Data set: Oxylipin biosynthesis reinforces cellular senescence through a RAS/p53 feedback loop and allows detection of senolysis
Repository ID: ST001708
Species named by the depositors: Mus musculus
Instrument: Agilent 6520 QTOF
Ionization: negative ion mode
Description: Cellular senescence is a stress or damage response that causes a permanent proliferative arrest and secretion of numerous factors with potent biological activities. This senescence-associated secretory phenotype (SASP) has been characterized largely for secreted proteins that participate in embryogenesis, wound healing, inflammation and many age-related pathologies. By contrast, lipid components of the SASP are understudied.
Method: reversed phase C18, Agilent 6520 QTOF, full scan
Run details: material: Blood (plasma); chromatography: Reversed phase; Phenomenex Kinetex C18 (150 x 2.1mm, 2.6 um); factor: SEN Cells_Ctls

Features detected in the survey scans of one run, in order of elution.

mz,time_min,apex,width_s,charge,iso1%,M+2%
931.593,28.29,8.7e2,13,-,-,-
325.239,28.31,1.9e3,23,-,-,-
167.104,28.31,1.4e3,16,-,-,-
703.550,28.33,1.8e3,22,-,-,-
304.236,28.33,1.2e3,48,-,-,-
691.580,28.33,1.0e3,21,-,-,-
837.570,28.34,2.0e3,18,-,-,-
610.524,28.34,1.5e3,18,-,-,-
723.539,28.34,1.5e3,12,-,-,-
832.514,28.34,1.4e3,18,-,-,-
833.535,28.34,1.4e3,7,-,-,-
807.610,28.34,1.3e3,24,-,-,-
231.128,28.34,1.2e3,13,-,-,-
809.591,28.34,1.1e3,8,-,-,-
840.579,28.34,1.1e3,18,-,-,-
681.494,28.34,1.1e3,6,-,-,-
852.609,28.34,1.0e3,12,-,-,-
1077.191,28.34,9.7e2,18,-,-,-
297.241,28.36,1.5e3,22,-,-,-
644.573,28.36,1.1e3,61,1,59,-
477.420,28.36,7.8e2,11,-,-,-
769.553,28.38,2.0e3,82,-,-,-
153.091,28.38,1.9e3,20,-,-,-
492.324,28.38,1.1e3,11,-,-,-
1112.981,28.38,1.0e3,130,-,-,-
1122.006,28.38,9.2e2,19,-,-,-
269.956,28.38,8.3e2,12,-,-,-
637.474,28.40,1.9e3,24,-,-,-
293.176,28.40,1.7e3,45,-,-,-
636.472,28.40,1.6e3,18,-,-,-
1036.989,28.40,1.6e3,15,-,-,-
466.436,28.40,1.6e3,14,-,-,-
871.581,28.40,1.6e3,5,-,-,-
623.494,28.40,1.4e3,29,-,-,-
781.577,28.40,1.3e3,4,-,-,-
777.434,28.40,1.3e3,27,-,-,-
595.496,28.40,1.1e3,7,-,-,-
780.555,28.40,9.7e2,9,-,-,-
413.335,28.41,9.5e2,12,-,-,-
1055.953,28.43,2.1e3,52,-,-,-
762.520,28.43,2.0e3,24,-,-,-
719.552,28.43,1.5e3,62,-,-,-
495.428,28.43,1.5e3,8,-,-,-
157.050,28.43,1.4e3,12,-,-,-
796.561,28.43,1.3e3,9,-,-,-
709.943,28.43,9.4e2,48,-,-,-
432.341,28.43,8.5e2,58,-,-,-
773.022,28.43,7.8e2,24,-,-,-
779.577,28.45,1.9e3,28,-,-,-
797.537,28.45,1.7e3,24,1,62,-
755.543,28.45,1.6e3,21,-,-,-
1024.227,28.45,1.3e3,30,-,-,-
764.546,28.45,1.2e3,6,-,-,-
738.543,28.45,1.2e3,23,-,-,-
875.668,28.45,8.0e2,9,-,-,-
423.348,28.46,1.0e3,9,-,-,-
339.321,28.46,1.0e3,8,-,-,-
549.512,28.48,1.8e3,28,-,-,-
159.077,28.48,1.6e3,17,-,-,-
165.091,28.48,1.1e3,9,-,-,-
173.045,28.48,8.5e2,21,-,-,-
397.330,28.50,1.7e3,17,-,-,-
725.542,28.50,1.4e3,13,-,-,-
693.573,28.50,1.3e3,9,-,-,-
211.130,28.50,1.3e3,12,-,-,-
808.400,28.50,1.3e3,30,-,-,-
926.628,28.50,1.2e3,10,-,-,-
739.540,28.50,1.1e3,9,-,-,-
579.504,28.50,1.1e3,11,-,-,-
565.500,28.50,1.1e3,21,-,-,-
225.117,28.50,1.1e3,9,-,-,-
823.627,28.50,9.7e2,9,-,-,-
805.603,28.51,1.2e3,7,-,-,-
1055.938,28.53,2.0e3,6,-,-,-
157.087,28.53,1.5e3,15,-,-,-
257.172,28.55,2.3e3,22,-,-,-
288.996,28.55,1.4e3,55,-,-,-
839.580,28.55,1.3e3,12,-,-,-
875.147,28.55,8.3e2,11,-,-,-
981.716,28.55,8.2e2,7,-,-,-
129.088,28.56,1.3e3,12,-,-,-
810.542,28.56,1.2e3,16,-,-,-
595.484,28.56,1.0e3,11,-,-,-
709.945,28.56,8.2e2,44,-,-,-
439.325,28.56,7.9e2,9,-,-,-
451.444,28.58,1.7e3,16,-,-,-
395.326,28.58,1.0e3,11,-,-,-
480.440,28.58,1.0e3,15,-,-,-
279.226,28.58,9.4e2,7,-,-,-
1122.009,28.58,8.8e2,13,-,-,-
353.340,28.60,1.7e3,72,-,-,-
900.595,28.60,1.4e3,36,-,-,-
321.179,28.60,1.4e3,18,-,-,-
724.530,28.60,1.2e3,24,-,-,-
927.619,28.60,9.7e2,10,-,-,-
838.576,28.60,8.8e2,12,-,-,-
195.139,28.61,2.0e3,16,-,-,-
737.541,28.61,1.5e3,22,-,-,-
773.583,28.61,1.1e3,16,-,-,-
674.506,28.61,1.1e3,15,-,-,-
